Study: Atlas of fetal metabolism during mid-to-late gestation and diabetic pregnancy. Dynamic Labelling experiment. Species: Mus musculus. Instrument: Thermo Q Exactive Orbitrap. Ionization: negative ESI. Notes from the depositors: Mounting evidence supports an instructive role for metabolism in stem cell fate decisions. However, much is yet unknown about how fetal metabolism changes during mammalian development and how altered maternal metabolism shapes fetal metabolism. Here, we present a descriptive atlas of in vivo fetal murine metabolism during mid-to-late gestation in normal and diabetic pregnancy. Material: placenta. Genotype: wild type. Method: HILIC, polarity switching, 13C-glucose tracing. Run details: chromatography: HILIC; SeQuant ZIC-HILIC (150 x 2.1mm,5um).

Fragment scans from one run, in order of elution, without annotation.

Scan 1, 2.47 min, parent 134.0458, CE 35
ProductMz, Abund
80.9637, 3
92.0240, 2
107.0349, 12
116.9192, 1
134.0458, 100

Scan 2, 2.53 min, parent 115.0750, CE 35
ProductMz, Abund
53.9200, 3
71.0124, 27
71.0488, 16
115.0750, 100

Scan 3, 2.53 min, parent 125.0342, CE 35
ProductMz, Abund
78.9333, 4
81.0331, 6
125.0341, 100

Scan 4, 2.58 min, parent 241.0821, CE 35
ProductMz, Abund
109.9408, 54
137.0588, 61
189.9953, 56
197.1283, 100
197.1547, 60
200.9390, 50

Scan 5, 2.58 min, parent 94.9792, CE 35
ProductMz, Abund
76.9686, 100
94.9792, 84

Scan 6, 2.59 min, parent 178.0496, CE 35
ProductMz, Abund
87.0075, 100
90.0039, 78
90.9225, 87
91.0218, 92

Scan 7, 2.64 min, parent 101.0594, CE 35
ProductMz, Abund
56.9944, 2
84.9498, 1
101.0594, 100

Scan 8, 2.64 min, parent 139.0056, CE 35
ProductMz, Abund
50.0369, 1
50.9634, 1
79.9560, 23
80.9638, 7
136.9895, 2
139.0057, 100

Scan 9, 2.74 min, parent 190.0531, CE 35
ProductMz, Abund
65.0291, 7
84.0440, 38
98.0598, 25
112.0391, 12
120.9731, 7
124.8876, 6
142.0496, 81
144.0440, 14
148.0422, 100
190.0526, 40

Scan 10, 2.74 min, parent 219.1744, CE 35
ProductMz, Abund
61.0616, 1
67.0223, 1
94.9722, 1
115.9047, 1
219.1745, 100

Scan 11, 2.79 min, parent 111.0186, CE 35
ProductMz, Abund
50.8291, 11
69.3566, 16
75.2386, 15
81.0329, 18
111.0187, 100

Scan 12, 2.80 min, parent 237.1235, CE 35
ProductMz, Abund
74.9372, 1
76.0369, 1
79.9559, 1
144.9259, 1
172.1029, 1
193.1333, 16
237.1238, 100

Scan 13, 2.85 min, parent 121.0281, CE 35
ProductMz, Abund
79.9559, 7
93.0333, 10
108.0204, 4
117.1123, 1
121.0282, 100

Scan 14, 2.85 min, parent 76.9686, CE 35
ProductMz, Abund
59.9660, 1
76.9686, 100

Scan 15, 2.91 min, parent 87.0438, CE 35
ProductMz, Abund
50.3700, 2
51.8392, 2
58.9780, 2
61.6259, 2
64.5343, 2
66.3567, 2
73.2995, 2
87.0437, 100

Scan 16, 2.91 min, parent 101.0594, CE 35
ProductMz, Abund
51.1784, 78
57.0333, 100
58.8671, 83
59.0124, 80
73.4664, 86
76.0453, 85
80.4483, 86

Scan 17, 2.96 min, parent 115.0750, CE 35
ProductMz, Abund
59.0123, 7
71.0125, 26
71.0488, 23
73.0394, 4
97.0285, 6
115.0751, 100

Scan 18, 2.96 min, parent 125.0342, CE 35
ProductMz, Abund
55.9106, 8
96.9585, 25
125.0343, 100

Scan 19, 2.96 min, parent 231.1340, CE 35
ProductMz, Abund
53.9473, 2
73.0393, 10
74.0232, 13
130.0860, 84
143.0438, 5
143.1176, 38
166.0531, 13
169.0963, 3
171.0395, 19
187.1077, 100
231.1331, 4

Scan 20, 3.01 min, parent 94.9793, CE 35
ProductMz, Abund
76.9686, 100
94.9792, 87

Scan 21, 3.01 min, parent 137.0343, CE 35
ProductMz, Abund
66.0335, 1
80.9638, 9
93.0444, 100
137.0341, 27

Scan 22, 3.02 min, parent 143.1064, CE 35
ProductMz, Abund
97.0641, 3
99.0437, 15
113.9286, 3
143.1063, 100

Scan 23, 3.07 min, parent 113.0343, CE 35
ProductMz, Abund
56.0338, 6
58.9583, 6
64.0247, 7
68.9943, 100
85.0282, 10
113.0339, 24

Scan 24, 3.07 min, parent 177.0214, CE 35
ProductMz, Abund
64.0135, 79
108.9326, 100
110.9882, 75
161.0434, 80
170.1149, 89

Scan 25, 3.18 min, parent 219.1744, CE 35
ProductMz, Abund
54.0000, 1
63.9755, 1
88.0390, 1
88.9984, 1
123.0079, 1
147.0844, 1
171.0758, 1
214.1124, 1
219.1745, 100

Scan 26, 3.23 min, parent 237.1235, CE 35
ProductMz, Abund
86.9144, 1
96.0925, 2
108.9462, 1
158.8423, 2
193.1333, 19
237.1239, 100

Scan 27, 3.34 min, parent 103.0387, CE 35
ProductMz, Abund
57.0332, 32
59.0124, 2
79.9563, 1
85.0281, 3
93.1037, 1
101.0230, 3
103.0387, 100

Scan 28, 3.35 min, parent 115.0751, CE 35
ProductMz, Abund
59.0124, 5
71.0124, 26
71.0489, 38
97.0284, 5
115.0750, 100

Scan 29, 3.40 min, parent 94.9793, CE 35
ProductMz, Abund
76.9686, 100
94.9792, 89

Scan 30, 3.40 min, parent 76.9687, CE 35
ProductMz, Abund
59.9660, 1
76.9686, 100

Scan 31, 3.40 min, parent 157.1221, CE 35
ProductMz, Abund
79.0928, 2
89.0472, 2
93.0349, 1
95.0490, 2
113.0596, 14
115.9611, 2
129.0546, 2
134.9718, 2
157.1221, 100

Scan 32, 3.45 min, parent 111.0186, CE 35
ProductMz, Abund
60.9009, 1
79.9559, 2
111.0186, 100

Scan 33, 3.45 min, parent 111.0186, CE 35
ProductMz, Abund
64.0767, 9
68.9943, 100
69.0330, 9
72.0598, 7
85.0284, 8

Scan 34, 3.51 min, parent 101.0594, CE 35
ProductMz, Abund
56.9944, 2
60.9917, 1
101.0594, 100

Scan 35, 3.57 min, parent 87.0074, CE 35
ProductMz, Abund
52.8051, 16
67.7218, 18
77.1261, 18
87.0075, 100

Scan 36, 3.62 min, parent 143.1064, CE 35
ProductMz, Abund
74.0234, 11
75.9300, 2
76.8744, 2
99.0438, 18
99.0546, 3
125.0603, 3
143.1065, 100

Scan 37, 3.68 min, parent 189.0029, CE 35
ProductMz, Abund
58.0045, 2
59.0125, 39
71.0125, 29
72.9917, 9
73.0281, 2
74.0233, 5
87.0072, 1
89.0230, 100
99.0550, 2
111.0549, 1
117.0180, 13
127.0753, 2
143.0448, 8
155.0451, 5

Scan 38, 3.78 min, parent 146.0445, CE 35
ProductMz, Abund
58.0284, 14
74.0233, 43
102.0546, 88
118.0284, 13
146.0440, 100

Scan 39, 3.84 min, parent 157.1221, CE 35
ProductMz, Abund
113.0594, 12
126.1662, 2
130.0398, 3
134.9717, 3
157.1221, 100

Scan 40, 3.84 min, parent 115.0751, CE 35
ProductMz, Abund
59.0124, 4
71.0124, 35
71.0487, 23
97.0276, 5
115.0750, 100

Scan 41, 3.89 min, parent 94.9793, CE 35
ProductMz, Abund
76.9686, 100
94.9792, 79

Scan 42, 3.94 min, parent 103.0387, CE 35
ProductMz, Abund
59.0125, 100
60.9053, 1
67.9642, 1
103.0387, 24

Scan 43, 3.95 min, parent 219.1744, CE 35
ProductMz, Abund
89.1072, 1
113.9086, 1
219.1745, 100

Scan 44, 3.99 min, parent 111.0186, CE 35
ProductMz, Abund
83.0124, 3
111.0186, 100

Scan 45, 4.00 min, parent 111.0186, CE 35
ProductMz, Abund
68.9944, 100
69.0335, 8
85.0281, 8
85.0406, 7

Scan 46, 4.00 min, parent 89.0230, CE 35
ProductMz, Abund
71.0124, 3
87.0073, 3
89.0230, 100

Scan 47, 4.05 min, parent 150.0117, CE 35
ProductMz, Abund
57.9742, 13
58.0285, 14
63.9611, 34
64.9688, 7
79.9560, 4
80.9638, 2
92.8807, 2
96.9851, 13
98.0056, 96
113.1335, 2
118.0397, 16
122.9748, 4
123.0009, 43
126.0310, 2
146.1633, 2
150.0117, 100

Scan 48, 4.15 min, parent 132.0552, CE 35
ProductMz, Abund
65.0129, 8
68.9942, 13
115.0193, 31
115.9194, 100

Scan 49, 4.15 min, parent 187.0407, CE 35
ProductMz, Abund
71.0124, 3
114.0229, 1
115.0194, 47
187.0406, 100

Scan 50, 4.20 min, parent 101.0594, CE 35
ProductMz, Abund
56.9943, 2
67.5646, 1
84.2835, 1
101.0594, 100

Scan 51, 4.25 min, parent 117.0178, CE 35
ProductMz, Abund
56.0860, 6
59.0123, 11
60.9917, 9
65.0258, 6
71.0123, 8
71.0488, 13
73.0281, 100
99.0075, 8
99.9243, 53
117.0177, 31
